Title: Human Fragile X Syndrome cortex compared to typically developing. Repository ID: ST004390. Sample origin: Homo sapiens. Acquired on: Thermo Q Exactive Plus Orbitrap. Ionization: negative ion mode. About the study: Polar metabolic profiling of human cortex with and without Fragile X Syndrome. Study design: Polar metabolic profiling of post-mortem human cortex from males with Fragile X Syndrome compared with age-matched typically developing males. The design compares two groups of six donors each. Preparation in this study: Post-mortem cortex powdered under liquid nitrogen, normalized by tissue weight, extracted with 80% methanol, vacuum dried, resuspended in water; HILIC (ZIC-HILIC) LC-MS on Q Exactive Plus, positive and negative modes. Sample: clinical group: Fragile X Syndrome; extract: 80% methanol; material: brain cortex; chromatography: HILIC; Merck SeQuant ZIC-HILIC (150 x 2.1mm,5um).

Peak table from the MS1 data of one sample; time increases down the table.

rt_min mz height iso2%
9.93 409.146 8.9e4 -
9.93 394.846 7.0e4 -
9.93 396.023 5.3e4 -
9.93 637.905 3.1e4 -
9.95 339.200 1.7e5 -
9.95 265.148 1.6e5 -
9.95 601.139 8.3e4 -
9.95 72.992 8.2e4 -
9.95 266.968 8.1e4 -
9.95 661.074 7.8e4 -
9.95 263.475 5.1e4 -
9.95 349.022 4.4e4 -
9.95 613.961 3.9e4 -
9.95 434.852 3.4e4 -
9.95 328.937 2.9e4 -
9.95 387.010 1.7e5 -
9.95 275.022 1.7e5 -
9.95 256.918 4.8e4 -
9.95 515.984 3.1e4 -
9.97 189.003 7.6e4 -
9.97 238.899 6.6e4 -
9.97 199.001 5.9e4 -
9.97 196.894 5.8e4 -
9.97 139.006 4.9e4 -
9.97 315.958 4.6e4 -
9.97 315.880 3.8e4 -
9.97 446.977 3.3e4 -
9.97 528.960 3.0e4 -
9.97 227.129 3.0e4 -
9.97 297.153 1.6e5 -
9.97 296.870 1.3e5 -
9.97 398.956 1.2e5 -
9.97 535.038 8.6e4 -
9.97 695.077 3.9e4 -
9.97 302.147 3.9e4 -
9.97 545.008 3.1e4 -
9.99 109.040 2.8e5 -
9.99 560.141 2.7e5 6
9.99 145.051 1.8e5 -
9.99 316.954 1.8e5 -
9.99 132.056 1.7e5 -
9.99 83.024 1.5e5 -
9.99 179.047 1.2e5 -
9.99 163.061 1.1e5 -
9.99 362.996 1.1e5 -
9.99 255.913 1.0e5 -
9.99 122.035 9.7e4 -
9.99 237.902 8.7e4 -
9.99 171.066 8.7e4 -
9.99 121.051 8.6e4 -
9.99 429.944 7.7e4 -
9.99 256.910 7.5e4 -
9.99 120.056 7.0e4 -
9.99 92.024 6.7e4 -
9.99 118.040 6.6e4 -
9.99 91.029 6.4e4 -
9.99 238.907 6.1e4 -
9.99 182.996 3.9e4 -
9.99 124.039 3.9e4 -
9.99 353.073 3.7e4 -
9.99 206.163 3.4e4 -
9.99 378.073 3.4e4 -
9.99 118.050 3.4e4 -
9.99 78.981 2.8e4 -
10.00 527.958 1.1e5 -
10.00 294.881 3.5e4 -
10.00 255.075 3.1e4 -
10.02 125.023 2.2e5 -
10.02 394.068 1.5e5 -
10.02 329.022 1.2e5 -
10.02 379.069 1.2e5 -
10.02 176.943 1.1e5 -
10.02 397.080 9.7e4 -
10.02 105.018 8.2e4 -
10.02 312.891 7.9e4 -
10.02 261.008 6.8e4 -
10.02 156.935 6.4e4 -
10.02 83.012 5.0e4 -
10.02 176.950 4.4e4 -
10.02 378.956 4.4e4 -
10.02 299.003 4.0e4 -
10.02 82.040 3.9e4 -
10.02 418.005 3.7e4 -
10.02 131.070 3.7e4 -
10.02 179.133 3.2e4 -
10.02 335.102 3.0e4 -
10.02 593.124 2.9e4 -
10.02 300.979 2.7e5 -
10.02 576.091 1.6e5 -
10.02 402.064 1.2e5 -
10.02 443.017 9.6e4 -
10.02 228.010 8.8e4 -
10.02 318.989 7.9e4 -
10.02 381.085 5.2e4 -
10.02 449.153 5.0e4 -
10.02 367.010 4.0e4 -
10.02 253.924 3.5e4 -
10.02 453.076 3.5e4 -
10.02 313.956 3.1e4 -
10.04 252.924 2.9e5 -
10.04 193.035 2.4e5 -
10.04 175.946 1.6e5 -
10.04 284.023 1.5e5 -
10.04 96.008 1.4e5 -
10.04 194.022 1.3e5 -
10.04 75.007 1.1e5 -
10.04 349.977 1.0e5 -
10.04 113.023 9.4e4 -
10.04 226.996 7.8e4 -
10.04 294.029 6.3e4 -
10.04 456.085 5.8e4 -
10.04 235.913 5.1e4 -
10.04 251.052 5.0e4 -
10.04 357.071 4.4e4 -
10.04 236.910 3.3e4 -
10.04 260.125 1.2e5 -
10.04 396.067 8.3e4 -
10.04 314.966 6.0e4 -
10.04 482.103 4.1e4 -
10.04 403.147 4.0e4 -
10.04 433.011 3.8e4 -
10.04 365.053 2.9e4 -
10.06 274.141 2.7e5 -
10.06 317.099 2.3e5 -
10.06 99.007 1.8e5 -
10.06 298.046 1.6e5 -
10.06 555.155 1.5e5 -
10.06 319.044 1.5e5 -
10.06 162.048 1.2e5 -
10.06 205.052 1.1e5 -
10.06 185.056 1.1e5 -
10.06 177.040 9.9e4 -
10.06 114.018 5.8e4 -
10.06 307.080 5.7e4 -
10.06 159.077 5.5e4 -
10.06 143.034 5.1e4 -
10.06 399.041 5.0e4 -
10.06 137.060 4.6e4 -
10.06 373.035 4.3e4 -
10.06 323.079 4.2e4 -
10.07 369.110 1.6e5 -
10.07 445.083 1.5e5 -
10.07 551.200 8.4e4 -
10.07 500.093 4.9e4 -
10.07 235.991 4.7e4 -
10.07 250.039 3.3e4 -
10.07 521.105 3.1e4 -
10.07 609.089 3.0e4 -
10.09 236.988 1.8e5 -
10.09 219.036 1.6e5 -
10.09 124.006 6.6e4 -
10.09 581.210 6.3e4 -
10.09 362.008 6.1e4 -
10.09 276.084 6.0e4 -
10.09 235.013 5.6e4 -
10.09 380.133 5.5e4 -
10.09 444.088 4.1e4 -
10.09 228.062 4.0e4 -
10.09 247.076 3.0e4 -
10.09 299.015 2.3e5 -
10.09 239.016 1.3e5 -
10.09 554.159 7.2e4 -
10.09 602.223 3.7e4 -
10.09 438.985 3.0e4 -
10.09 275.144 2.8e4 -
10.11 140.011 2.6e5 -
10.11 201.037 2.2e5 -
10.11 96.008 2.1e5 -
10.11 141.018 1.7e5 -
10.11 159.029 1.1e5 -
10.11 225.061 1.0e5 -
10.11 293.982 4.8e4 -
10.11 546.173 4.0e4 -
10.11 279.567 3.8e4 -
10.11 155.107 3.0e4 -
10.11 536.069 2.9e4 -
10.12 246.073 2.8e5 -
10.12 547.169 1.4e5 -
10.12 292.097 9.0e4 -
10.12 275.096 3.5e4 -
10.14 179.062 1.5e5 -
10.14 221.012 1.0e5 -
10.14 104.034 8.4e4 -
10.14 127.050 6.5e4 -
10.14 239.115 6.4e4 -
10.14 401.075 5.4e4 -
10.14 164.115 4.1e4 -
10.14 288.080 3.4e4 -
10.14 417.188 3.2e4 -
10.14 100.039 3.2e4 -
10.14 214.070 3.0e4 -
10.14 117.055 2.9e4 -
10.16 215.032 3.0e5 -
10.16 207.014 2.2e5 -
10.16 175.024 1.2e5 -
10.16 169.097 1.2e5 -
10.16 360.011 1.2e5 -
10.16 217.029 9.4e4 -
10.16 182.045 8.1e4 -
10.16 173.008 8.0e4 -
10.16 195.050 5.8e4 -
10.16 118.050 4.7e4 -
10.16 234.062 3.8e4 -
10.16 171.040 3.5e4 -
10.16 131.045 3.5e4 -
10.16 199.097 3.4e4 -
10.16 88.987 3.3e4 -
10.16 74.989 2.9e4 -
10.16 302.910 2.9e4 -
10.16 190.048 2.8e4 -
10.16 406.183 2.1e5 -
10.16 282.034 1.2e5 -
10.16 375.100 9.7e4 -
10.18 203.103 6.6e4 -
10.18 341.109 4.7e4 -
10.18 465.151 4.0e4 -
10.18 284.031 3.3e4 -
10.18 186.114 3.0e4 -
10.18 199.001 3.0e4 -
10.18 206.163 3.0e4 -
10.19 398.132 8.2e4 -
10.21 152.985 2.2e5 -
10.21 226.035 1.7e5 -
10.21 346.126 1.2e5 -
10.21 289.116 5.5e4 -
10.21 407.187 4.5e4 -
10.21 186.989 3.4e4 -
10.21 89.026 3.4e4 -
10.21 277.074 3.0e4 -
10.21 223.045 7.9e4 -
10.21 350.103 6.1e4 -
10.23 528.181 1.3e5 11
10.23 306.091 5.2e4 -
10.23 286.070 8.1e4 -
10.23 285.086 7.0e4 -
10.23 393.081 3.2e4 -
10.25 427.075 2.6e5 -
10.25 107.035 1.6e5 -
10.25 90.008 1.3e5 -
10.25 132.056 1.1e5 -
10.25 241.083 9.4e4 -
10.25 285.057 9.1e4 -
10.25 75.771 5.0e4 -
10.25 136.051 4.8e4 -
10.25 117.074 4.4e4 -
10.25 148.051 3.2e4 -
10.25 100.984 3.2e4 -
10.25 140.071 3.2e4 -
10.25 303.055 2.8e4 -
10.28 303.065 1.4e5 -
10.28 123.901 4.8e4 -
10.28 303.253 3.3e4 -
10.28 71.268 3.1e4 -
10.28 182.996 3.0e4 -
10.28 285.060 9.0e4 -
10.28 262.963 5.5e4 -
10.28 303.117 2.8e4 -
10.30 130.032 1.7e5 -
10.31 303.107 4.5e4 -
10.33 523.058 5.1e4 -
10.33 272.089 4.7e4 -
10.33 535.085 3.1e4 -
10.33 303.140 3.1e4 -
10.33 224.033 3.0e4 -
10.33 302.011 9.3e4 -
10.33 609.180 3.7e4 -
10.35 115.075 2.5e5 -
10.35 481.001 7.7e4 45
10.35 200.056 6.6e4 -
10.35 564.117 4.8e4 -
10.35 156.066 3.7e4 -
10.35 244.046 3.6e4 -
10.35 242.220 3.3e4 -
10.35 126.091 2.9e4 -
10.35 425.007 5.4e4 -
10.35 303.112 3.0e4 -
10.35 303.258 2.9e4 -
10.37 151.037 1.8e5 -
10.37 241.059 9.7e4 -
10.37 155.045 7.7e4 -
10.37 108.037 3.3e4 -
10.38 563.114 2.6e5 -
10.38 615.260 1.1e5 -
10.38 285.094 3.0e4 -
10.40 447.063 1.2e5 -
10.40 665.215 7.4e4 -
10.40 545.041 2.9e4 -
10.40 569.239 6.0e4 -
10.40 629.157 3.1e4 -
10.42 443.017 3.0e5 7
10.42 325.065 1.7e5 -
10.42 423.043 6.7e4 -
10.42 381.061 4.0e4 -
10.42 345.040 2.9e4 -
10.42 254.991 2.8e4 -
10.43 629.276 1.1e5 -
10.43 601.244 4.6e4 -
10.45 125.023 2.8e5 -
10.45 461.027 1.2e5 -
10.45 213.007 7.0e4 -
10.45 110.035 3.3e4 -
10.47 332.021 7.7e4 -
10.47 80.964 6.7e4 -
10.47 368.059 6.2e4 -
10.47 206.967 4.0e4 -
10.47 630.279 3.5e4 -
10.47 393.109 4.8e4 -
10.47 643.291 4.6e4 -
10.47 297.071 3.6e4 -
10.47 257.078 3.5e4 -
10.47 616.263 3.3e4 -
10.49 226.942 2.3e5 -
10.49 241.012 2.2e5 -
10.49 96.008 2.0e5 -
10.49 545.103 7.9e4 -
10.49 120.056 7.0e4 -
10.49 340.940 4.7e4 -
10.49 306.908 3.1e4 -
10.50 366.937 3.0e4 -
10.50 288.959 3.0e4 -
10.52 206.163 3.3e4 -
10.52 304.945 2.8e4 -
10.54 115.075 2.4e5 -
10.57 471.066 1.0e5 -
10.57 160.061 5.0e4 -
10.57 336.888 3.6e4 -
10.59 209.030 1.3e5 -
10.59 314.906 4.8e4 -
10.59 330.902 3.2e4 -
10.59 356.862 2.8e4 -
10.62 143.107 2.3e5 -
10.62 261.081 7.0e4 -
10.62 243.070 5.3e4 -
10.62 118.040 4.8e4 -
10.62 149.008 4.7e4 -
10.62 235.913 3.2e4 -
10.62 252.924 1.2e5 -
10.62 389.132 3.0e4 -
10.64 332.110 9.1e4 -
10.64 83.024 8.3e4 -
10.64 294.029 8.3e4 -
10.64 136.051 4.6e4 -
10.64 148.963 3.4e4 -
10.64 234.914 1.9e5 -
10.64 378.981 3.8e4 -
10.66 337.000 1.1e5 -
10.66 80.964 6.9e4 -
10.66 201.135 6.0e4 -
10.66 281.005 4.5e4 -
10.66 338.067 3.7e4 -
10.66 260.892 3.2e4 -
10.67 304.079 5.0e4 -
10.69 312.891 1.0e5 -
10.69 362.121 4.6e4 -
10.69 238.898 4.3e4 -
10.69 276.895 3.9e4 -
10.69 414.978 3.3e4 -
10.69 294.881 3.3e4 -
10.69 216.051 2.9e4 -
10.69 250.039 4.3e4 -
10.71 121.028 2.8e5 -
10.71 318.094 1.1e5 -
10.71 216.916 3.9e4 -
10.74 612.148 2.1e5 -
10.74 165.040 1.4e5 -
10.74 143.034 5.5e4 -
10.74 110.999 5.4e4 -
10.74 148.990 3.2e4 -
10.74 278.891 2.8e4 -
10.76 107.035 1.8e5 -
10.76 122.035 4.6e4 -
10.76 208.934 4.0e4 -
10.76 99.044 4.0e4 -
10.76 390.982 3.2e4 -
10.76 305.069 1.7e5 -
10.78 90.026 2.1e5 -
10.78 322.930 1.7e5 -
10.78 87.007 1.2e5 -
10.78 187.024 7.9e4 -
10.78 118.950 6.9e4 -
10.78 148.963 6.8e4 -
10.78 375.116 6.4e4 -
10.78 80.964 6.1e4 -
10.78 82.040 4.0e4 -
10.78 134.035 3.6e4 -
10.78 110.035 3.5e4 -
10.81 244.952 2.3e5 -
10.81 156.935 8.9e4 -
10.81 613.142 8.0e4 -
10.81 168.980 4.7e4 -
10.81 152.926 4.4e4 -
10.81 305.571 4.3e4 -
10.81 120.011 3.8e4 -
10.81 194.905 3.1e4 -
10.81 348.105 6.0e4 -
10.83 96.959 2.5e5 -
10.83 88.987 1.4e5 -
10.83 246.062 9.7e4 -
10.83 633.129 8.3e4 -
10.83 218.013 7.3e4 -
